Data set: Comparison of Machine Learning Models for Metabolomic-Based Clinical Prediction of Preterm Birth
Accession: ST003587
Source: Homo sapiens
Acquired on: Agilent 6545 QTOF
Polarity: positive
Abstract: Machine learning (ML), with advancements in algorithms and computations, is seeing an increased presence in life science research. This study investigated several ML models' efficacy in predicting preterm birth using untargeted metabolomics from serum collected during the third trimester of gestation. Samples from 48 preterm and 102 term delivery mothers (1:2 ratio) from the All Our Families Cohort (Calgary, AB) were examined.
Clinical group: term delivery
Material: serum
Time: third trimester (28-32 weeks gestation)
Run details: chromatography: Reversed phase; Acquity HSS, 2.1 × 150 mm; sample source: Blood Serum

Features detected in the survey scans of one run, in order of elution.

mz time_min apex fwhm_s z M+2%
233.114 8.16 2.4e3 5 1 -
305.171 8.16 1.4e3 13 - -
347.217 8.16 8.4e2 6 - -
302.304 8.18 2.2e3 4 1 -
101.950 8.18 1.5e3 119 - -
630.385 8.18 8.9e2 11 - -
337.161 8.19 1.6e3 6 - -
157.083 8.19 1.2e3 123 - -
373.218 8.20 1.1e3 5 - -
307.150 8.20 9.2e2 11 - -
393.187 8.20 8.5e2 6 - -
391.208 8.20 3.4e3 3 1 -
379.207 8.20 1.9e3 4 1 -
140.068 8.20 1.6e3 20 - -
285.064 8.20 1.2e3 4 - -
257.070 8.20 9.1e2 4 - -
237.146 8.20 7.8e2 5 - -
472.301 8.21 2.7e3 3 1 -
450.320 8.21 1.4e3 3 1 -
414.299 8.21 1.3e3 3 1 -
432.309 8.21 1.2e3 3 1 -
353.156 8.21 6.6e3 3 1 -
347.265 8.21 1.6e3 3 1 -
230.112 8.21 8.6e2 4 - -
439.192 8.22 1.5e3 4 1 -
219.135 8.22 1.1e3 10 - -
179.143 8.22 9.6e2 4 - -
608.874 8.22 7.9e2 10 2 -
299.146 8.23 1.4e3 5 - -
327.191 8.23 9.4e2 6 - -
563.375 8.23 2.4e3 7 1 -
608.372 8.23 1.3e3 11 - -
255.098 8.23 1.3e3 4 - -
586.861 8.24 9.5e2 9 2 -
240.120 8.25 2.4e3 5 1 -
248.162 8.25 1.4e3 5 - -
253.140 8.26 2.7e3 4 1 -
275.122 8.26 2.3e3 4 - -
213.148 8.26 1.8e3 3 - -
586.359 8.26 1.5e3 11 1 -
155.570 8.26 1.4e3 4 - -
363.176 8.26 9.5e2 7 - -
564.848 8.26 9.8e2 12 2 -
387.179 8.27 3.7e3 4 1 -
404.205 8.27 2.4e3 3 1 -
425.134 8.27 1.9e3 4 - -
189.091 8.27 1.5e3 4 - -
336.184 8.27 9.7e2 6 - -
295.150 8.28 9.6e2 13 - -
291.205 8.28 9.5e2 3 - -
321.130 8.29 9.7e2 4 - -
564.347 8.29 1.8e3 10 - -
405.187 8.29 1.1e3 6 1 -
335.182 8.30 5.8e3 6 - -
262.177 8.30 2.9e3 4 - -
207.135 8.30 2.3e3 5 1 -
349.161 8.30 1.2e3 5 1 -
259.129 8.30 1.1e3 8 - -
469.239 8.30 9.2e2 4 - -
303.216 8.31 5.9e3 3 1 -
542.333 8.31 2.1e3 10 2 -
347.180 8.31 2.1e3 6 1 -
191.598 8.31 2.0e3 4 2 -
341.168 8.31 1.1e3 7 - -
171.085 8.31 1.8e3 3 - -
520.320 8.32 2.1e3 11 2 -
396.239 8.32 8.4e2 15 2 -
374.226 8.32 9.1e2 13 - -
105.561 8.33 8.5e2 4 - -
393.187 8.34 1.9e3 5 1 -
280.188 8.34 1.6e3 5 - -
343.186 8.34 9.0e2 25 - -
158.962 8.34 6.0e3 122 - -
126.075 8.34 1.2e3 4 - -
220.167 8.35 1.1e3 4 - -
498.307 8.36 2.3e3 11 2 -
407.202 8.36 2.2e3 10 1 -
84.960 8.36 2.1e3 129 - -
476.294 8.36 1.9e3 11 - -
637.410 8.37 1.9e3 14 1 -
235.130 8.37 1.0e3 5 - -
279.192 8.37 1.7e3 6 - -
254.120 8.38 2.6e3 4 1 -
225.147 8.38 1.1e3 6 - -
195.583 8.38 9.9e2 4 - -
255.156 8.38 4.4e3 3 1 -
593.385 8.38 2.7e3 12 - -
351.214 8.38 1.2e3 5 1 -
204.090 8.38 1.1e3 4 2 -
476.796 8.38 9.4e2 11 - -
386.252 8.38 9.1e2 4 - -
251.162 8.39 1.6e3 4 1 -
333.166 8.39 6.3e3 4 1 -
341.120 8.39 2.1e3 3 1 -
681.435 8.39 1.2e3 15 - -
449.213 8.40 8.8e2 4 - -
472.302 8.40 5.2e3 3 1 -
450.320 8.40 4.4e3 3 1 -
414.298 8.40 1.8e3 4 1 -
454.281 8.40 1.7e3 11 2 -
432.309 8.40 1.2e3 3 1 -
244.637 8.40 9.2e2 3 - -
265.148 8.40 8.4e2 3 - -
594.388 8.41 8.2e2 11 - -
172.052 8.42 1.3e3 4 2 -
467.166 8.42 6.1e3 3 1 5
307.047 8.42 5.3e3 4 1 -
269.171 8.42 4.1e3 4 1 -
275.161 8.42 2.9e3 16 - -
137.523 8.42 2.5e3 4 - -
114.502 8.42 2.2e3 4 - -
93.989 8.42 1.7e3 4 - -
324.038 8.42 1.3e3 4 - -
242.069 8.43 3.5e3 3 2 -
121.028 8.43 1.5e3 5 - -
544.403 8.43 8.8e2 12 - -
549.359 8.43 4.2e3 11 - -
181.038 8.43 1.2e3 3 - -
432.268 8.44 1.2e3 11 - -
251.127 8.45 1.4e3 5 - -
550.362 8.45 9.2e2 12 - -
505.333 8.45 5.3e3 11 1 -
500.377 8.45 9.5e2 11 - -
349.161 8.46 1.4e3 5 - -
437.192 8.47 4.6e3 4 1 -
272.293 8.47 1.3e3 4 - -
281.171 8.48 1.5e3 9 - -
313.176 8.48 1.1e3 5 - -
439.228 8.48 2.6e3 5 1 -
462.310 8.50 1.4e3 9 - -
411.197 8.50 9.4e2 6 - -
227.211 8.50 8.3e2 4 - -
319.150 8.50 7.9e2 5 - -
295.187 8.52 1.1e3 14 - -
332.315 8.52 1.0e3 4 - -
171.138 8.52 9.1e2 5 - -
153.127 8.53 1.2e3 4 - -
461.307 8.53 6.7e3 10 - -
363.176 8.53 4.4e3 3 1 -
345.202 8.53 2.4e3 5 - -
330.299 8.53 1.9e3 4 1 -
395.202 8.53 1.2e3 5 1 -
209.153 8.54 4.8e3 4 1 -
317.171 8.54 1.1e3 7 - -
231.135 8.54 2.4e3 4 1 -
233.609 8.54 2.4e3 4 2 -
404.262 8.54 2.1e3 3 1 -
326.195 8.54 1.5e3 3 - -
425.184 8.54 1.5e3 3 - -
483.255 8.54 1.5e3 6 1 -
431.200 8.54 1.5e3 4 1 -
213.096 8.55 5.4e3 4 2 -
233.151 8.55 1.6e3 5 - -
122.096 8.55 1.5e3 7 - -
349.197 8.55 1.1e3 16 1 -
284.221 8.55 3.9e3 4 1 -
121.089 8.55 1.1e3 4 - -
297.177 8.57 1.8e3 4 - -
305.208 8.57 9.8e2 15 - -
96.960 8.57 1.1e3 86 - -
456.351 8.57 9.5e2 10 - -
303.155 8.58 1.2e3 8 - -
418.284 8.58 1.1e3 10 - -
186.185 8.59 2.9e3 4 1 -
453.166 8.59 8.0e2 3 - -
415.210 8.60 1.4e3 4 1 -
321.166 8.60 1.2e3 4 - -
615.380 8.60 1.2e3 12 2 -
185.153 8.60 8.0e2 4 - -
207.135 8.61 1.6e3 4 - -
317.195 8.61 8.7e2 4 1 -
305.171 8.61 1.3e3 10 - -
249.145 8.61 9.7e2 5 - -
347.182 8.62 5.8e3 3 1 -
209.117 8.63 8.7e2 4 - -
353.192 8.63 8.4e2 5 - -
195.583 8.63 2.2e3 4 2 -
272.294 8.63 1.5e3 4 - -
332.315 8.63 1.2e3 4 - -
307.187 8.63 1.1e3 10 - -
237.145 8.63 8.7e2 5 - -
308.124 8.64 1.1e3 4 - -
445.199 8.64 9.8e2 11 - -
593.869 8.64 9.0e2 11 - -
467.223 8.64 1.8e3 8 - -
379.207 8.64 1.3e3 5 - -
355.148 8.64 1.1e3 4 - -
252.122 8.65 2.2e3 4 1 -
277.140 8.65 1.6e3 4 - -
571.354 8.65 1.5e3 11 2 -
348.988 8.65 4.4e3 5 1 98
261.145 8.65 1.9e3 4 1 -
329.003 8.65 1.8e3 6 - -
273.145 8.66 6.4e3 3 1 -
251.163 8.66 4.4e3 4 1 -
258.278 8.66 1.7e3 6 - -
135.080 8.66 1.5e3 4 - -
352.983 8.66 1.2e3 5 - -
119.085 8.66 1.1e3 4 - -
523.300 8.66 1.0e3 3 - -
469.286 8.66 1.0e3 11 - -
289.176 8.66 2.6e3 4 1 -
327.006 8.66 1.8e3 6 - -
98.984 8.66 1.5e3 6 - -
165.572 8.66 1.1e3 4 - -
417.223 8.67 1.9e3 4 1 -
447.272 8.67 1.2e3 15 2 -
239.125 8.67 1.2e3 4 - -
217.121 8.67 8.0e2 6 - -
373.254 8.68 2.8e3 7 1 -
212.200 8.68 1.1e3 4 - -
269.171 8.68 1.1e3 5 - -
307.150 8.68 7.9e2 9 - -
339.213 8.69 1.3e3 4 - -
255.194 8.69 1.4e3 5 - -
407.202 8.70 6.2e3 6 1 -
327.155 8.70 9.7e2 4 - -
345.202 8.70 5.9e3 4 1 -
337.197 8.70 1.8e3 5 - -
271.189 8.70 1.8e3 4 1 -
164.077 8.70 1.3e3 4 - -
237.184 8.70 8.9e2 6 - -
330.299 8.71 4.1e3 4 1 -
257.174 8.71 2.5e3 4 1 -
184.591 8.71 1.7e3 4 2 -
268.263 8.71 1.1e3 3 - -
549.843 8.71 9.0e2 11 - -
517.275 8.71 9.7e2 3 - -
361.257 8.72 6.7e3 3 1 -
200.106 8.72 2.5e3 4 - -
393.307 8.72 1.0e3 4 - -
403.247 8.73 2.2e3 13 - -
341.171 8.73 1.2e3 6 - -
294.205 8.73 1.0e3 6 - -
265.140 8.74 2.7e3 4 1 -
527.328 8.74 1.4e3 12 2 -
186.185 8.74 1.2e3 4 - -
363.176 8.75 2.0e3 5 1 -
324.216 8.75 8.1e2 4 - -
235.166 8.75 2.6e3 5 1 -
315.155 8.76 1.8e3 4 1 -
186.956 8.76 1.5e3 84 - -
337.244 8.76 1.2e3 3 - -
309.159 8.77 4.9e3 4 1 -
379.171 8.78 1.2e3 6 - -
739.479 8.78 1.0e3 11 - -
237.145 8.78 9.4e2 9 - -
621.416 8.79 1.6e3 8 1 -
253.631 8.80 1.2e3 4 2 -
505.315 8.80 1.5e3 10 1 -
351.214 8.80 1.3e3 11 1 -
468.307 8.81 5.0e3 3 1 -
412.319 8.81 3.5e3 5 1 -
393.285 8.81 1.8e3 4 1 -
759.427 8.81 1.8e3 3 1 -
490.289 8.81 1.7e3 4 - -
381.234 8.81 1.6e3 12 - -
376.258 8.81 1.4e3 4 1 -
407.182 8.81 1.2e3 4 - -
386.252 8.82 1.6e3 4 1 -
283.129 8.83 3.2e3 4 1 -
695.453 8.83 2.3e3 12 1 -
323.180 8.83 1.1e3 7 - -
431.260 8.83 8.7e2 5 - -
415.151 8.83 8.4e2 16 - -
163.585 8.84 2.7e3 4 2 -
453.244 8.84 1.8e3 4 1 -
331.142 8.84 1.1e3 5 - -
269.171 8.84 1.0e3 4 - -
367.207 8.84 9.0e2 4 - -
128.951 8.85 2.3e3 128 - -
143.072 8.85 9.0e2 4 - -
777.392 8.85 2.7e3 4 1 -
483.302 8.85 1.2e3 10 2 -
339.213 8.86 6.5e3 3 1 -
172.169 8.86 2.8e3 4 1 -
233.587 8.86 1.9e3 4 2 -
160.562 8.86 1.8e3 4 - -
335.145 8.86 1.6e3 12 - -
254.100 8.86 1.2e3 4 - -
404.218 8.86 9.2e2 4 1 -
181.075 8.86 9.5e2 4 - -
461.288 8.87 8.1e2 9 2 -
651.427 8.87 3.8e3 12 1 -
241.141 8.89 8.0e2 6 - -
224.603 8.90 1.9e3 5 - -
204.090 8.90 9.1e2 5 - -
301.139 8.91 9.3e2 5 - -
453.206 8.91 1.2e3 7 - -
314.304 8.92 1.2e3 4 1 -
363.213 8.92 1.7e3 4 1 -
319.187 8.92 1.5e3 15 - -
294.206 8.92 1.2e3 3 - -
380.254 8.92 8.4e2 7 - -
305.171 8.93 2.1e3 4 1 -
363.176 8.93 1.3e3 10 - -
251.197 8.93 1.3e3 5 - -
285.106 8.94 2.8e3 3 1 -
413.264 8.94 1.0e3 5 - -
483.254 8.94 9.4e2 3 - -
569.327 8.94 3.2e3 3 1 -
267.156 8.94 2.0e3 4 1 -
459.194 8.94 1.2e3 2 1 -
351.176 8.94 8.1e2 7 - -
357.125 8.94 8.0e2 2 - -
411.204 8.95 5.4e3 3 1 -
289.138 8.95 4.3e3 3 1 -
226.951 8.95 4.0e3 2 - -
327.192 8.95 2.8e3 12 1 -
299.080 8.95 2.8e3 5 1 -
238.111 8.95 2.2e3 4 - -
197.085 8.95 2.2e3 4 1 -
90.976 8.95 2.0e3 3 - -
297.109 8.95 2.0e3 4 1 43
359.218 8.95 1.6e3 5 1 -
243.090 8.95 1.0e3 4 - -
273.144 8.95 9.4e2 3 - -
284.116 8.95 8.9e2 3 - -
288.921 8.95 8.7e2 3 - -
396.240 8.95 8.6e2 3 - -
607.401 8.95 4.8e3 11 1 -
271.086 8.95 2.1e3 5 - -
244.128 8.95 1.8e3 4 - -
203.102 8.95 1.3e3 3 - -
353.132 8.95 9.6e2 3 - -
602.445 8.95 9.4e2 9 1 -
278.208 8.96 3.0e3 6 1 -
331.150 8.96 2.3e3 4 1 -
357.202 8.96 1.6e3 4 1 -
519.252 8.96 1.4e3 4 1 -
353.192 8.96 1.3e3 6 1 -
317.171 8.96 1.0e3 4 - -
447.195 8.96 2.2e3 2 1 -
319.150 8.97 2.5e3 3 1 -
465.208 8.97 1.7e3 6 - -
420.257 8.97 1.6e3 3 1 -
341.132 8.97 1.2e3 3 - -
249.182 8.97 9.4e2 7 - -
492.313 8.97 9.0e2 5 1 -
235.166 8.97 3.1e3 5 1 -
520.321 8.97 1.1e3 18 - -
540.304 8.98 1.1e3 3 1 -
209.190 8.98 4.0e3 5 1 -
518.323 8.98 1.9e3 4 - -
191.179 8.98 1.7e3 4 - -
292.190 8.98 8.4e2 3 - -
622.388 8.99 9.8e2 13 2 -
119.085 9.00 3.3e3 4 1 -
498.307 9.00 1.5e3 13 2 -
274.179 9.00 8.4e2 4 - -
234.148 9.00 1.4e3 4 - -
846.440 9.00 1.2e3 3 1 -
281.137 9.00 1.2e3 4 - -
135.080 9.00 1.1e3 4 - -
91.054 9.00 8.8e2 4 - -
563.375 9.01 6.0e3 10 1 -
227.082 9.01 2.2e3 4 2 -
460.267 9.01 3.5e3 4 1 -
285.203 9.02 2.2e3 4 1 -
247.596 9.02 9.8e2 3 - -
469.239 9.02 9.4e2 4 - -
393.222 9.03 5.8e3 5 1 -
600.375 9.03 1.0e3 12 - -
369.226 9.04 5.3e3 4 1 6
569.327 9.04 2.8e3 4 1 9
542.325 9.04 1.7e3 5 1 -
558.419 9.04 1.0e3 11 1 -
310.234 9.05 1.9e3 4 - -
224.603 9.05 1.6e3 4 2 -
186.185 9.05 4.9e3 4 1 -
204.090 9.05 8.6e2 3 - -
287.161 9.06 2.3e3 4 1 -
265.179 9.06 1.6e3 4 - -
578.361 9.06 1.0e3 13 - -
331.150 9.07 6.1e3 4 1 -
212.200 9.07 2.6e3 4 1 -
239.161 9.07 1.8e3 4 - -
473.816 9.07 8.6e2 11 2 -
314.171 9.07 1.3e3 4 - -
379.171 9.07 1.2e3 5 - -
476.293 9.08 2.0e3 13 2 -
122.096 9.08 1.5e3 12 - -
247.166 9.08 2.5e3 5 1 -
121.089 9.08 8.3e2 5 - -
556.349 9.10 1.0e3 12 - -
198.185 9.11 2.2e3 4 - -
196.591 9.11 1.1e3 4 2 -
220.167 9.11 1.1e3 4 - -
219.136 9.11 9.6e2 6 - -
335.181 9.11 1.8e3 5 1 -
269.171 9.11 9.6e2 4 - -
279.192 9.12 2.4e3 8 - -
454.783 9.12 1.2e3 13 - -
514.393 9.12 1.2e3 10 - -
329.171 9.12 1.0e3 4 - -
295.188 9.12 1.0e3 11 - -
269.077 9.12 9.5e2 4 - -
190.159 9.13 4.3e3 6 1 -
307.223 9.13 3.2e3 6 - -
454.281 9.13 2.5e3 12 - -
